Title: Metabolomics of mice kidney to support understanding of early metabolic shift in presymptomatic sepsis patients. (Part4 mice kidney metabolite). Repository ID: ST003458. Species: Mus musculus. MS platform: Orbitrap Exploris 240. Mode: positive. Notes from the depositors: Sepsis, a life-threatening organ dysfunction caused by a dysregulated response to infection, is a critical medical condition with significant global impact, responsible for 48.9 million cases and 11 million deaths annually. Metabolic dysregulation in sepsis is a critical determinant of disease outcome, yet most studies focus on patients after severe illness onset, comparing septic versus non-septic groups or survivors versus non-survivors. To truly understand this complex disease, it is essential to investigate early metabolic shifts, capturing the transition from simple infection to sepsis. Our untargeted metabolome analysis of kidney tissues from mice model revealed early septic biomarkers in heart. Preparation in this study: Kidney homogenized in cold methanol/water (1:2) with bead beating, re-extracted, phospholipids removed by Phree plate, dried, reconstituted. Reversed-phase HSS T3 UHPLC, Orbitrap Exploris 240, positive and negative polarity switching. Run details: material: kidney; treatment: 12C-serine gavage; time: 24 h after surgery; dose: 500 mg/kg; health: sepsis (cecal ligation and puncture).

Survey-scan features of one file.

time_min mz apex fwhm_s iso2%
5.22 524.283 5.3e5 3 -
5.22 262.645 5.2e5 3 -
5.22 283.164 4.7e5 3 -
5.22 423.260 4.5e5 3 -
5.23 310.140 1.8e6 3 -
5.23 243.655 1.4e6 3 -
5.23 373.185 1.3e6 3 -
5.23 208.133 1.0e6 5 -
5.23 276.144 9.3e5 3 -
5.23 272.172 6.8e5 3 -
5.23 441.210 3.9e5 5 -
5.25 211.105 2.2e6 3 -
5.25 152.057 2.0e6 2 -
5.25 377.240 1.9e6 2 -
5.25 488.283 1.4e6 3 -
5.25 503.282 6.9e5 3 -
5.25 433.272 5.8e5 3 -
5.25 389.251 5.6e5 3 -
5.25 345.177 4.2e5 3 -
5.26 268.104 1.6e6 3 -
5.26 144.066 1.5e6 3 -
5.26 69.033 1.4e6 3 -
5.26 549.617 1.1e6 3 -
5.26 445.277 6.5e5 3 -
5.26 239.648 6.4e5 3 -
5.26 290.086 6.3e5 3 -
5.26 629.326 5.8e5 3 -
5.26 183.113 5.4e5 3 -
5.26 317.182 4.7e5 3 -
5.26 823.922 4.0e5 3 -
5.27 324.192 1.5e6 3 -
5.27 357.213 1.4e6 3 -
5.27 283.129 1.2e6 3 -
5.27 335.151 6.6e5 3 -
5.27 485.576 5.5e5 2 -
5.27 436.733 5.3e5 3 -
5.27 727.861 4.8e5 3 -
5.27 304.150 4.2e5 3 -
5.27 553.298 4.0e5 2 -
5.27 492.255 3.9e5 3 -
5.27 331.198 3.7e5 3 -
5.28 260.161 1.9e6 3 -
5.28 120.065 1.5e6 3 -
5.28 365.222 1.4e6 3 -
5.28 241.116 1.4e6 3 -
5.28 171.113 6.1e5 3 -
5.28 201.123 5.9e5 3 -
5.28 475.632 5.1e5 3 -
5.28 282.142 5.0e5 3 -
5.28 465.782 3.9e5 3 -
5.29 283.177 2.3e6 3 -
5.29 551.312 1.8e6 3 -
5.29 359.240 1.6e6 3 -
5.29 538.826 7.3e5 3 -
5.29 359.553 5.0e5 3 -
5.29 482.708 4.8e5 3 -
5.29 618.310 4.2e5 3 -
5.29 340.198 4.1e5 3 -
5.29 245.100 4.1e5 23 -
5.30 272.190 1.5e6 3 -
5.30 346.197 1.5e6 3 -
5.30 333.192 1.4e6 3 -
5.30 578.628 7.3e5 3 -
5.30 464.235 7.1e5 3 -
5.30 381.214 6.7e5 3 -
5.30 431.225 6.4e5 3 -
5.31 132.102 1.9e6 3 -
5.31 235.111 1.8e6 3 -
5.31 387.272 1.7e6 3 -
5.31 409.220 1.1e6 3 -
5.31 229.663 8.6e5 5 -
5.31 365.128 6.4e5 3 -
5.31 533.236 4.8e5 3 -
5.31 501.788 4.2e5 3 -
5.31 544.346 3.9e5 3 -
5.31 368.229 3.5e5 3 -
5.32 72.081 2.4e6 4 -
5.32 239.137 2.0e6 3 -
5.32 245.150 1.4e6 3 -
5.32 320.175 1.2e6 3 -
5.32 402.246 1.1e6 3 -
5.32 361.245 1.0e6 3 -
5.32 118.086 1.0e6 45 -
5.32 489.293 5.6e5 3 -
5.32 370.209 4.4e5 3 -
5.32 580.349 4.3e5 3 -
5.34 277.164 1.8e6 3 -
5.34 480.282 1.7e6 3 -
5.34 302.196 1.1e6 3 -
5.34 192.138 9.0e5 4 -
5.34 586.831 8.9e5 3 -
5.34 430.278 8.7e5 3 -
5.34 317.219 4.5e5 3 -
5.34 553.321 3.7e5 3 -
5.35 285.083 2.3e6 3 -
5.35 307.065 1.7e6 3 -
5.35 451.267 1.5e6 3 -
5.35 359.229 1.1e6 3 -
5.35 417.198 8.1e5 3 -
5.35 346.091 7.3e5 3 -
5.35 637.355 7.1e5 3 -
5.35 347.193 6.0e5 4 -
5.35 330.166 5.8e5 3 -
5.35 345.225 5.3e5 3 -
5.35 244.171 4.1e5 3 -
5.35 375.187 3.6e5 3 -
5.36 235.658 2.7e6 3 -
5.36 470.309 1.8e6 3 -
5.36 517.977 1.5e6 3 -
5.36 587.352 9.8e5 3 -
5.36 511.793 6.4e5 6 -
5.36 130.086 6.2e5 3 -
5.36 373.256 6.0e5 3 -
5.36 514.600 5.8e5 3 -
5.36 297.108 5.7e5 3 -
5.36 363.753 5.7e5 3 -
5.36 311.124 5.5e5 3 -
5.36 389.252 5.4e5 3 -
5.36 771.397 5.2e5 3 -
5.36 429.264 5.0e5 2 -
5.36 586.361 4.6e5 3 -
5.36 293.113 4.4e5 3 -
5.36 391.183 4.2e5 3 -
5.36 292.133 4.2e5 4 -
5.37 391.712 2.6e6 3 -
5.37 321.706 2.5e6 3 -
5.37 267.643 2.1e6 3 -
5.37 534.279 1.6e6 3 -
5.37 499.239 1.4e6 3 -
5.37 279.134 1.4e6 3 -
5.37 335.704 1.2e6 3 -
5.37 440.176 7.2e5 3 -
5.37 266.092 4.6e5 3 -
5.37 594.686 4.4e5 3 -
5.37 531.176 4.4e5 3 -
5.37 373.281 3.8e5 3 -
5.37 316.127 3.6e5 3 -
5.37 556.260 3.5e5 3 -
5.37 294.689 3.5e5 3 -
5.38 421.193 2.3e6 3 -
5.38 538.802 2.1e6 3 -
5.38 443.175 9.7e5 3 -
5.38 424.741 8.4e5 4 -
5.38 359.537 7.2e5 2 -
5.38 389.239 5.0e5 3 -
5.38 276.181 4.8e5 3 -
5.38 577.280 4.7e5 3 -
5.38 307.205 3.8e5 3 -
5.38 530.240 3.6e5 3 -
5.38 552.320 3.5e5 3 -
5.39 337.080 2.6e6 3 -
5.39 303.145 2.3e6 3 -
5.39 331.234 2.3e6 3 -
5.39 172.097 1.2e6 3 -
5.39 403.219 7.5e5 3 -
5.39 190.107 6.3e5 3 -
5.39 442.235 5.6e5 3 -
5.39 183.076 5.3e5 3 -
5.39 416.262 5.3e5 4 -
5.39 490.291 3.9e5 3 -
5.39 212.089 3.8e5 3 -
5.39 359.062 3.7e5 2 -
5.40 424.212 1.4e6 3 -
5.40 150.055 9.8e5 3 -
5.40 459.252 8.4e5 3 -
5.40 375.235 6.9e5 3 -
5.40 338.202 4.0e5 3 -
5.41 485.359 2.5e6 3 -
5.41 359.265 1.5e6 3 -
5.41 285.083 1.2e6 3 -
5.41 514.262 7.4e5 3 -
5.41 411.225 4.4e5 3 -
5.41 584.799 4.0e5 3 -
5.41 431.219 3.6e5 3 -
5.42 445.770 9.7e5 3 -
5.42 407.229 8.2e5 5 -
5.42 307.065 7.9e5 3 -
5.42 278.117 7.1e5 3 -
5.42 199.108 4.2e5 3 -
5.44 76.039 2.1e6 3 -
5.44 146.081 1.5e6 3 -
5.44 467.741 1.2e6 3 -
5.44 144.065 7.4e5 3 -
5.44 372.704 7.3e5 3 -
5.44 505.791 6.8e5 3 -
5.44 583.284 6.6e5 3 -
5.44 282.142 5.4e5 3 -
5.44 345.250 4.0e5 3 -
5.44 292.145 3.8e5 3 -
5.44 168.063 3.7e5 3 -
5.45 235.111 1.2e6 3 -
5.45 298.115 1.0e6 3 -
5.45 374.198 6.0e5 3 -
5.45 747.389 4.9e5 2 -
5.45 393.250 4.5e5 3 -
5.45 391.896 4.1e5 3 -
5.45 388.255 3.5e5 3 -
5.46 147.047 2.4e6 3 -
5.46 104.053 2.2e6 3 -
5.46 445.277 2.1e6 3 -
5.46 241.118 1.6e6 3 -
5.46 136.062 1.0e6 3 -
5.46 318.202 9.3e5 4 -
5.46 373.256 8.3e5 3 -
5.46 334.186 8.0e5 3 -
5.46 495.286 7.9e5 3 -
5.46 259.129 4.7e5 3 -
5.46 390.187 3.6e5 3 -
5.47 465.293 1.4e6 3 -
5.47 281.113 1.4e6 3 -
5.47 551.319 1.2e6 3 -
5.47 338.171 9.0e5 3 -
5.47 430.217 5.0e5 3 -
5.47 381.213 4.6e5 3 -
5.47 423.235 4.2e5 6 -
5.47 518.236 4.1e5 3 -
5.47 438.742 3.6e5 3 -
5.48 361.198 2.1e6 3 -
5.48 265.195 1.5e6 3 -
5.48 247.129 9.9e5 3 -
5.48 468.748 4.7e5 4 -
5.48 567.791 4.5e5 3 -
5.48 529.382 3.9e5 3 -
5.49 414.264 1.4e6 3 -
5.49 340.198 1.3e6 3 -
5.49 306.701 7.1e5 3 -
5.49 401.287 6.5e5 3 -
5.49 300.701 4.3e5 3 -
5.50 288.192 2.1e6 3 -
5.50 373.706 2.0e6 3 -
5.50 306.166 1.0e6 3 -
5.50 328.148 9.4e5 3 -
5.50 310.140 9.0e5 3 -
5.50 501.719 8.6e5 3 -
5.50 393.225 8.3e5 3 -
5.50 267.098 6.8e5 3 -
5.50 289.176 6.6e5 3 -
5.50 433.751 6.5e5 3 -
5.50 199.144 6.3e5 3 -
5.50 252.159 5.8e5 6 -
5.51 219.134 2.1e6 3 -
5.51 354.115 1.5e6 3 -
5.51 746.403 1.5e6 3 -
5.51 290.171 6.9e5 5 -
5.51 325.148 6.1e5 3 -
5.51 370.208 5.5e5 3 -
5.51 494.303 4.8e5 3 -
5.51 375.716 4.7e5 3 -
5.51 172.097 4.6e5 3 -
5.51 434.280 4.5e5 5 -
5.51 133.061 3.9e5 3 -
5.53 196.118 2.6e6 3 -
5.53 543.799 2.1e6 4 -
5.53 157.110 1.9e6 3 -
5.53 416.227 1.2e6 3 -
5.53 387.272 9.1e5 3 -
5.53 156.104 7.7e5 3 -
5.53 401.185 7.2e5 3 -
5.53 431.262 6.9e5 3 -
5.53 137.087 6.8e5 3 -
5.53 303.166 6.3e5 3 -
5.53 456.293 6.3e5 3 -
5.53 126.118 5.8e5 3 -
5.53 430.278 5.3e5 4 -
5.53 402.271 4.8e5 5 -
5.53 474.257 4.5e5 4 -
5.53 138.093 4.1e5 3 -
5.53 457.314 4.0e5 3 -
5.53 175.134 3.9e5 3 -
5.54 359.240 2.5e6 3 -
5.54 104.053 2.4e6 3 -
5.54 276.155 2.3e6 3 -
5.54 232.154 2.0e6 3 -
5.54 521.252 2.0e6 3 -
5.54 298.137 1.3e6 3 -
5.54 187.108 1.1e6 3 -
5.54 359.229 7.4e5 3 -
5.54 243.097 7.3e5 3 -
5.54 502.262 4.1e5 5 -
5.54 545.286 4.0e5 3 -
5.54 357.213 3.9e5 3 -
5.55 360.214 2.7e6 3 -
5.55 377.203 1.3e6 3 -
5.55 509.315 9.1e5 3 -
5.55 261.164 5.2e5 3 -
5.55 492.282 5.0e5 3 -
5.55 450.306 5.0e5 3 -
5.55 501.761 3.7e5 3 -
5.56 251.106 1.7e6 3 -
5.56 334.186 1.7e6 3 -
5.56 171.113 1.3e6 3 -
5.56 474.304 1.2e6 3 -
5.56 134.081 1.1e6 3 -
5.56 307.709 5.9e5 3 -
5.56 403.230 5.8e5 3 -
5.56 389.252 4.9e5 3 -
5.56 209.102 4.7e5 3 -
5.56 676.386 4.4e5 3 -
5.56 386.203 4.2e5 3 -
5.56 569.268 4.0e5 3 -
5.56 255.132 3.9e5 2 -
5.57 434.240 1.9e6 3 -
5.57 445.277 1.4e6 3 -
5.57 317.182 1.0e6 3 -
5.57 368.145 9.2e5 3 -
5.57 421.256 9.1e5 3 -
5.57 440.248 8.4e5 3 -
5.57 572.145 8.1e5 3 -
5.57 331.198 6.1e5 3 -
5.57 389.238 4.5e5 4 -
5.57 157.097 4.3e5 3 -
5.57 487.258 4.2e5 4 -
5.57 558.214 4.0e5 3 -
5.57 407.209 3.8e5 3 -
5.57 601.331 3.6e5 3 -
5.57 339.164 3.5e5 4 -
5.58 550.164 2.5e6 3 -
5.58 188.092 2.3e6 3 -
5.58 131.049 2.1e6 3 -
5.58 385.085 1.4e6 3 -
5.58 266.011 1.3e6 4 -
5.58 103.054 1.2e6 3 -
5.58 354.214 1.2e6 3 -
5.58 566.654 7.8e5 3 -
5.58 349.154 7.5e5 2 -
5.58 714.235 7.0e5 3 -
5.58 375.225 6.6e5 4 -
5.58 697.327 6.1e5 2 -
5.58 331.165 6.0e5 3 -
5.58 584.289 5.8e5 3 -
5.58 347.193 5.5e5 3 -
5.58 349.167 5.0e5 3 -
5.58 534.191 5.0e5 3 -
5.58 604.331 4.8e5 3 -
5.58 538.299 4.8e5 3 -
5.58 549.155 4.6e5 3 -
5.58 107.049 3.9e5 3 -
5.58 268.127 3.8e5 4 -
5.58 210.074 3.8e5 3 -
5.58 588.114 3.7e5 3 -
5.58 342.232 3.7e5 5 -
5.58 460.277 3.6e5 3 -
5.59 247.111 1.5e6 17 -
5.59 246.145 1.2e6 4 -
5.59 271.109 1.1e6 3 -
5.59 150.058 9.3e5 3 -
5.59 436.256 6.8e5 2 -
5.59 361.209 5.4e5 3 -
5.59 384.772 4.8e5 3 -
5.59 436.230 4.1e5 5 -
5.59 437.215 3.8e5 3 -
5.60 555.307 1.5e6 3 -
5.60 545.810 7.9e5 3 -
5.60 452.740 7.5e5 3 -
5.60 473.308 7.3e5 3 -
5.60 322.681 5.9e5 3 -
5.60 483.247 5.5e5 3 -
5.60 361.245 5.1e5 3 -
5.60 458.302 5.0e5 4 -
5.60 410.192 4.5e5 3 -
5.60 393.250 4.2e5 3 -
5.60 364.209 3.6e5 3 -
5.61 288.192 2.7e6 3 -
5.61 509.306 1.6e6 3 -
5.61 608.320 1.1e6 3 -
5.61 643.391 1.1e6 3 -
5.61 417.246 8.4e5 3 -
5.61 468.257 8.2e5 3 -
5.61 213.160 7.2e5 3 -
5.61 300.217 4.4e5 3 -
5.61 402.214 4.4e5 3 -
5.61 376.196 3.6e5 3 -
5.62 418.230 2.1e6 3 -
5.62 631.792 1.6e6 3 -
5.62 421.764 1.4e6 3 -
5.62 242.150 7.2e5 3 -
5.62 440.212 7.2e5 3 -
5.62 282.142 6.4e5 3 -
5.62 434.224 5.6e5 4 -
5.62 345.224 5.4e5 3 -
5.62 451.266 4.3e5 3 -
5.62 416.262 3.9e5 9 -
5.62 384.159 3.5e5 3 -
5.63 283.129 1.9e6 3 -
5.63 318.166 9.4e5 3 -
5.63 409.245 8.9e5 3 -
5.63 225.121 5.5e5 3 -
5.63 423.260 5.4e5 3 -
5.63 671.863 4.3e5 3 -
5.63 565.820 3.7e5 3 -
5.65 344.685 2.3e6 3 -
5.65 290.171 1.4e6 3 -
5.65 316.212 1.4e6 3 -
5.65 688.363 1.2e6 3 -
5.65 132.102 8.2e5 7 -
5.65 384.685 6.6e5 3 -
5.65 496.257 6.1e5 3 -
5.65 312.153 5.8e5 3 -
5.65 157.133 5.8e5 3 -
5.65 334.197 5.1e5 3 -
